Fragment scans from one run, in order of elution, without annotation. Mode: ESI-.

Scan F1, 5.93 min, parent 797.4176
217.1170 / 136; 259.0894 / 68; 556.2714 / 68; 735.0573 / 68; 736.0328 / 68; 767.3906 / 68; 794.9075 / 68; 797.4132 / 1000

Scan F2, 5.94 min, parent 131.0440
76.9663 / 1000; 76.9700 / 1000; 87.0431 / 500

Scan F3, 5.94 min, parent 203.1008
61.9884 / 1000; 74.0277 / 125

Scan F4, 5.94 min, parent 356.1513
58.0279 / 127; 74.0205 / 254; 74.0277 / 381; 118.0545 / 1000; 131.0808 / 507; 134.0429 / 127; 173.0935 / 507; 173.1083 / 254; 195.0510 / 254; 198.0789 / 127; 215.0616 / 127; 215.1152 / 634; 259.0892 / 127

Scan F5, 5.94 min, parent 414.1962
72.9917 / 500; 88.0370 / 500; 98.0273 / 500; 118.0484 / 1000; 118.0591 / 500; 131.0808 / 500; 153.0285 / 500; 172.0782 / 1000; 173.0935 / 500; 188.9435 / 500; 215.1111 / 1000; 215.1193 / 500; 256.1258 / 500; 295.1292 / 500; 307.9285 / 500; 414.1943 / 1000

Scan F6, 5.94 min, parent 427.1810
59.0114 / 115; 98.0190 / 115; 114.0554 / 345; 118.0530 / 115; 146.0425 / 115; 176.0080 / 115; 210.0835 / 115; 211.1071 / 1000; 252.1007 / 345; 264.0935 / 115; 281.1625 / 115; 282.1058 / 115; 282.1577 / 115; 323.1732 / 345; 335.1519 / 115; 367.1595 / 345; 379.1647 / 115; 384.1855 / 115; 397.1635 / 460

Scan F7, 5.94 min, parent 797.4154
113.0357 / 66; 130.0869 / 321; 191.9958 / 33; 196.0610 / 66; 210.0733 / 33; 227.1094 / 99; 244.1286 / 33; 327.1563 / 66; 327.1766 / 133; 350.0907 / 33; 447.1986 / 33; 447.2283 / 33; 525.2780 / 33; 735.0263 / 33; 736.0209 / 33; 736.0552 / 33; 753.3216 / 33; 767.3901 / 33; 797.4088 / 1000

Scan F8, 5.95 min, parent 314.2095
58.0322 / 349; 72.0476 / 174; 74.0277 / 1000; 78.9588 / 174; 99.0106 / 349; 115.0886 / 174; 118.0515 / 872; 131.0840 / 523; 138.0616 / 174; 173.0953 / 697; 180.0463 / 174; 182.0580 / 349; 242.1873 / 523; 258.1740 / 174

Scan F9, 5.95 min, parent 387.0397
41.9978 / 500; 118.0499 / 1000; 131.0872 / 500; 173.0842 / 500; 183.1061 / 500; 202.0778 / 500; 242.1829 / 500; 268.0748 / 500; 299.1232 / 500; 303.0560 / 500; 303.0927 / 500

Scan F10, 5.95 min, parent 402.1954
88.0436 / 667; 89.0233 / 333; 118.0515 / 667; 155.0409 / 333; 158.0949 / 1000; 161.0413 / 333; 162.0629 / 333; 172.1132 / 333; 180.0633 / 333; 198.0829 / 333; 217.1231 / 667; 358.1660 / 667

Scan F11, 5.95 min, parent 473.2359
88.0409 / 667; 215.1111 / 333; 234.0393 / 333; 285.9801 / 333; 323.9011 / 333; 358.1660 / 333; 429.8564 / 333; 443.2227 / 1000

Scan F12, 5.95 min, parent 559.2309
118.0530 / 333; 217.1106 / 667; 443.2227 / 1000; 515.2687 / 333

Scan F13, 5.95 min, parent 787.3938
118.0515 / 40; 181.0602 / 40; 259.0802 / 80; 259.0915 / 120; 260.1057 / 40; 289.1277 / 120; 341.0842 / 40; 479.2813 / 40; 480.2384 / 40; 482.1125 / 40; 497.2673 / 644; 498.2642 / 40; 563.1456 / 40; 631.0540 / 80; 658.3422 / 80; 725.3517 / 40; 727.3740 / 1000; 728.3521 / 80; 728.3786 / 199; 739.3718 / 160; 757.3649 / 724; 769.3765 / 120

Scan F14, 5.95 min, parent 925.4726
259.0870 / 86; 289.1038 / 172; 480.2384 / 86; 480.2508 / 86; 497.2641 / 172; 497.2892 / 86; 727.3248 / 172; 727.3702 / 430; 727.4043 / 344; 728.3824 / 172; 739.3718 / 172; 757.3571 / 172; 757.3958 / 86; 758.4016 / 86; 787.3425 / 86; 787.3937 / 344; 863.9747 / 86; 881.4418 / 172; 925.4727 / 1000

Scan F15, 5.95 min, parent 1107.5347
259.0938 / 292; 728.3521 / 292; 739.3756 / 146; 757.3494 / 146; 757.4036 / 146; 925.4684 / 292; 1045.0675 / 146; 1048.1678 / 146; 1064.0449 / 146; 1077.5400 / 146; 1107.5380 / 1000

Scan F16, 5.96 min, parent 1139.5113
118.0438 / 84; 787.3976 / 84; 925.4556 / 84; 1077.8953 / 84; 1079.1042 / 84; 1096.1201 / 84; 1107.4491 / 84; 1107.5520 / 251; 1139.5077 / 1000

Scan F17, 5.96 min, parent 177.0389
87.0077 / 1000

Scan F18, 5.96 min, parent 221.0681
55.0195 / 333; 59.0168 / 1000; 74.0266 / 667; 118.0469 / 333; 119.0413 / 333

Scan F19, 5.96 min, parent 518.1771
89.0260 / 250; 119.0275 / 250; 135.0290 / 1000; 179.0542 / 500; 195.1139 / 250; 224.0642 / 250; 256.0382 / 250; 263.0716 / 250; 347.9199 / 250; 398.2144 / 250

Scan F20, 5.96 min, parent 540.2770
88.0410 / 87; 176.0062 / 87; 242.1087 / 87; 259.0893 / 174; 298.1472 / 174; 298.1617 / 87; 328.0593 / 87; 372.1928 / 174; 451.2162 / 87; 540.2717 / 1000

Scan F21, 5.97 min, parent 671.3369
363.0705 / 38; 369.1979 / 76; 413.2028 / 76; 445.0619 / 38; 467.0557 / 76; 527.0864 / 38; 540.2618 / 76; 565.0948 / 38; 565.9570 / 38; 583.2863 / 76; 611.3101 / 38; 627.2231 / 38; 627.3076 / 538; 628.0363 / 38; 628.2758 / 38; 653.3191 / 38; 669.2065 / 38; 671.3419 / 1000

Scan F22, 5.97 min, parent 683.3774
118.0515 / 250; 200.0576 / 250; 259.0916 / 500; 260.0945 / 500; 261.1198 / 500; 363.0571 / 250; 460.0914 / 250; 483.0171 / 250; 527.0541 / 250; 542.0466 / 250; 563.1425 / 250; 564.0532 / 250; 627.2830 / 250; 639.0887 / 250; 639.3303 / 250; 639.3694 / 250; 671.3201 / 500; 671.3419 / 1000

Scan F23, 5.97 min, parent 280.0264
74.0241 / 333; 87.0077 / 333; 99.0120 / 333; 118.0546 / 333; 195.0511 / 1000

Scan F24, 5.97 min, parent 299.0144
59.0114 / 1000; 74.0229 / 1000; 78.9564 / 1000; 96.0357 / 500; 118.0484 / 1000; 118.0546 / 500; 138.9778 / 500; 140.0383 / 500; 195.0452 / 500; 197.9564 / 500; 223.0305 / 500

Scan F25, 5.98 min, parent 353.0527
114.0554 / 500; 118.0500 / 500; 128.0341 / 1000; 171.0807 / 500; 188.9320 / 500

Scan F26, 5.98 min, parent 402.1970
87.0562 / 500; 88.0423 / 250; 118.0469 / 250; 158.0950 / 1000; 216.0871 / 250; 314.1761 / 250; 358.1635 / 750

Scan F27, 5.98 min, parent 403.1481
88.0463 / 250; 89.0286 / 250; 97.0463 / 250; 101.0243 / 250; 110.0235 / 250; 118.0484 / 750; 152.0428 / 250; 153.0233 / 250; 158.0914 / 250; 171.0733 / 250; 253.0946 / 1000; 265.0695 / 250; 283.0885 / 250; 358.1661 / 250; 359.1667 / 750

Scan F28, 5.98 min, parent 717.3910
74.0266 / 246; 89.0233 / 369; 101.0201 / 123; 113.0238 / 246; 118.0469 / 1000; 119.0367 / 369; 119.0413 / 246; 149.0379 / 123; 179.0617 / 668; 221.0623 / 123; 259.0826 / 123; 263.0762 / 369; 412.2465 / 123; 673.3348 / 246; 673.3604 / 369; 699.2744 / 123; 717.3965 / 123

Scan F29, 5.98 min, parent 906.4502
259.0848 / 333; 412.2607 / 333; 497.2612 / 333; 625.1591 / 333; 717.3627 / 667; 717.3890 / 1000; 718.3867 / 667; 727.3743 / 333; 757.3381 / 333; 757.3884 / 667; 787.3940 / 1000; 788.3643 / 333; 788.3879 / 333; 846.1022 / 667; 846.9525 / 333; 847.0916 / 333; 847.1284 / 333

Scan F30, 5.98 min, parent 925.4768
259.0780 / 58; 260.0923 / 115; 757.3806 / 58; 776.0208 / 58; 787.3782 / 58; 787.4019 / 58; 843.0436 / 58; 863.4382 / 58; 881.4130 / 58; 925.4645 / 1000

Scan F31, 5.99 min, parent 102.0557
61.9917 / 1000

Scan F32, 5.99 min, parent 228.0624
69.0127 / 452; 74.0230 / 151; 75.9417 / 151; 76.9553 / 301; 78.9602 / 1000; 79.9597 / 452; 87.0065 / 151; 148.0310 / 753; 152.9852 / 151; 154.0280 / 301; 171.0054 / 151

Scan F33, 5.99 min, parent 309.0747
42.0006 / 94; 74.0230 / 289; 76.9541 / 47; 78.9589 / 94; 84.0425 / 47; 93.0478 / 47; 97.0366 / 47; 100.0003 / 94; 100.0115 / 94; 111.0591 / 142; 112.0401 / 47; 113.0747 / 142; 118.0470 / 47; 123.0561 / 1000; 139.0491 / 47; 141.0679 / 47; 143.0441 / 47; 148.0259 / 47; 148.0361 / 94; 153.0669 / 47; 155.0376 / 47; 173.0585 / 142

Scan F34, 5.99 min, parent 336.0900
59.0126 / 122; 71.0114 / 122; 75.0067 / 245; 87.0065 / 245; 123.0561 / 245; 129.0186 / 122; 149.0431 / 122; 177.0350 / 245; 185.0546 / 122; 195.0473 / 1000

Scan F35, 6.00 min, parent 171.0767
58.0311 / 153; 74.0242 / 1000

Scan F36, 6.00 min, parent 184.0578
102.0551 / 1000

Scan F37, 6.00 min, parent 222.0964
59.0147 / 1000; 76.9664 / 1000; 120.9793 / 1000; 160.0569 / 1000; 164.0402 / 1000

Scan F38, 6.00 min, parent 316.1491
41.9978 / 333; 74.0230 / 1000; 78.9639 / 667; 89.0366 / 333; 118.0485 / 333; 132.0414 / 333; 171.0734 / 333; 187.1036 / 333; 197.1270 / 333

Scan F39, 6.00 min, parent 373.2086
59.0093 / 333; 59.0158 / 667; 61.9884 / 333; 74.0254 / 333; 120.0461 / 333; 145.0949 / 333; 231.0290 / 333; 257.1885 / 1000; 343.1897 / 333

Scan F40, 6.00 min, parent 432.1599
59.0169 / 667; 100.0410 / 667; 100.0494 / 667; 118.0424 / 333; 119.0291 / 333; 145.1000 / 333; 167.0849 / 1000; 168.0853 / 333; 201.0526 / 333; 257.1930 / 333; 344.1535 / 333; 432.1641 / 333

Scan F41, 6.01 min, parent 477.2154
100.0368 / 333; 118.0454 / 333; 135.0323 / 333; 256.1350 / 1000; 477.2105 / 333

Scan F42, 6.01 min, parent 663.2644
256.1305 / 79; 601.1733 / 79; 601.2250 / 158; 619.2184 / 158; 619.2360 / 237; 645.2454 / 79; 663.2623 / 1000

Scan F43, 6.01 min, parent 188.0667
42.0006 / 1000; 74.0278 / 1000

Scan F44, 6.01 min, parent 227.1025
59.0093 / 200; 61.9884 / 400; 74.0230 / 200; 88.0423 / 200; 97.0352 / 400; 98.0302 / 600; 102.0537 / 600; 128.0373 / 1000; 146.0426 / 400

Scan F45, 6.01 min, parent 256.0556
61.9928 / 1000; 74.0230 / 1000; 102.0466 / 500; 118.0515 / 1000; 128.0341 / 500; 171.0826 / 500

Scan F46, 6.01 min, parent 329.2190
59.0115 / 500; 74.0266 / 1000; 88.0397 / 1000; 113.0732 / 1000; 130.0837 / 500; 167.0794 / 1000; 171.0752 / 1000; 186.1151 / 500; 285.2204 / 1000

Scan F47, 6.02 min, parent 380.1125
41.9960 / 333; 59.0136 / 333; 118.0500 / 333; 123.0608 / 1000; 167.0486 / 667; 182.0885 / 333; 226.0837 / 667; 226.0922 / 333; 260.0697 / 333

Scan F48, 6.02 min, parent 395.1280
59.0115 / 1000; 123.0561 / 500; 153.0651 / 1000; 165.0406 / 500; 177.0480 / 1000; 180.0370 / 500; 193.0214 / 500; 226.0753 / 500; 245.0782 / 1000; 263.0010 / 500; 263.0808 / 1000; 263.1059 / 500

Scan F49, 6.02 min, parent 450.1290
262.0244 / 1000

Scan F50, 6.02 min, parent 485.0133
226.1049 / 1000; 299.0141 / 1000; 393.1638 / 1000; 455.2128 / 1000

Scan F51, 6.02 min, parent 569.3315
168.1017 / 333; 180.1030 / 333; 309.1603 / 333; 341.1856 / 667; 411.1974 / 333; 495.7209 / 333; 551.2916 / 333; 569.3250 / 1000; 569.3350 / 667

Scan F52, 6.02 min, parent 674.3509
200.0596 / 500; 341.1908 / 1000; 569.3149 / 500; 600.2883 / 500; 600.3192 / 1000; 630.3027 / 500; 630.3380 / 1000

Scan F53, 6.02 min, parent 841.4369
780.0226 / 71; 797.4172 / 142; 841.4371 / 1000

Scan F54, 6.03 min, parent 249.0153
61.9895 / 1000; 74.0230 / 154

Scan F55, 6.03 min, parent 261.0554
41.9996 / 500; 72.9869 / 250; 74.0242 / 1000; 75.0261 / 250; 76.0348 / 500; 118.0515 / 500; 119.0552 / 250; 130.0789 / 250; 132.0915 / 250; 153.0651 / 750; 153.0738 / 250; 165.0659 / 250; 197.0639 / 500

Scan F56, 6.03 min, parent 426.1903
78.9589 / 316; 125.0986 / 474; 171.0109 / 1000; 201.1104 / 316; 303.0562 / 316; 333.0615 / 158

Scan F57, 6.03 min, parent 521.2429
119.0260 / 333; 160.0604 / 333; 201.1084 / 333; 256.1372 / 1000; 259.0736 / 333; 259.0894 / 333; 300.1523 / 667; 477.2043 / 667; 521.2445 / 1000

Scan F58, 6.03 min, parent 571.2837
119.0352 / 201; 134.0495 / 402; 305.0113 / 201; 384.1941 / 201; 428.2006 / 201; 437.0502 / 201; 571.2812 / 1000

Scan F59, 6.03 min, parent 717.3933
259.0894 / 175; 412.2580 / 175; 560.0492 / 175; 571.2812 / 350; 572.2590 / 175; 573.9948 / 175; 630.0594 / 175; 673.3533 / 1000; 673.3788 / 525; 673.4007 / 350; 674.3564 / 175

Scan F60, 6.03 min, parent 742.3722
259.0894 / 1000; 673.3497 / 1000; 698.3125 / 1000; 698.3236 / 500; 698.3459 / 1000; 698.3608 / 500; 717.3704 / 1000; 717.4231 / 500

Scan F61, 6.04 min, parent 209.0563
78.9601 / 1000

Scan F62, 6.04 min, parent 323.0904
59.0158 / 1000; 74.0205 / 249; 75.0273 / 124; 78.9576 / 124; 89.0273 / 373; 101.0201 / 124; 101.0356 / 124; 118.0546 / 249; 119.0352 / 373; 125.0734 / 497; 128.0293 / 124; 131.0857 / 124; 155.0480 / 249

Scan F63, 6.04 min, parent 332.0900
61.9895 / 190; 62.9925 / 190; 78.9626 / 1000; 89.0286 / 190; 109.0455 / 190; 118.0530 / 190; 119.0337 / 190; 127.0486 / 380; 128.0325 / 380; 145.0509 / 190; 145.0661 / 570; 152.9920 / 190; 161.0556 / 190; 164.0402 / 380; 171.0090 / 950; 171.9972 / 190; 191.0625 / 190; 203.0719 / 190

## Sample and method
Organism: Homo sapiens
MS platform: ABI Sciex 6600 TripleTOF
Strain: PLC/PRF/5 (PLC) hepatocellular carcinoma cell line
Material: Cultured cells
Genotype: wild type
Run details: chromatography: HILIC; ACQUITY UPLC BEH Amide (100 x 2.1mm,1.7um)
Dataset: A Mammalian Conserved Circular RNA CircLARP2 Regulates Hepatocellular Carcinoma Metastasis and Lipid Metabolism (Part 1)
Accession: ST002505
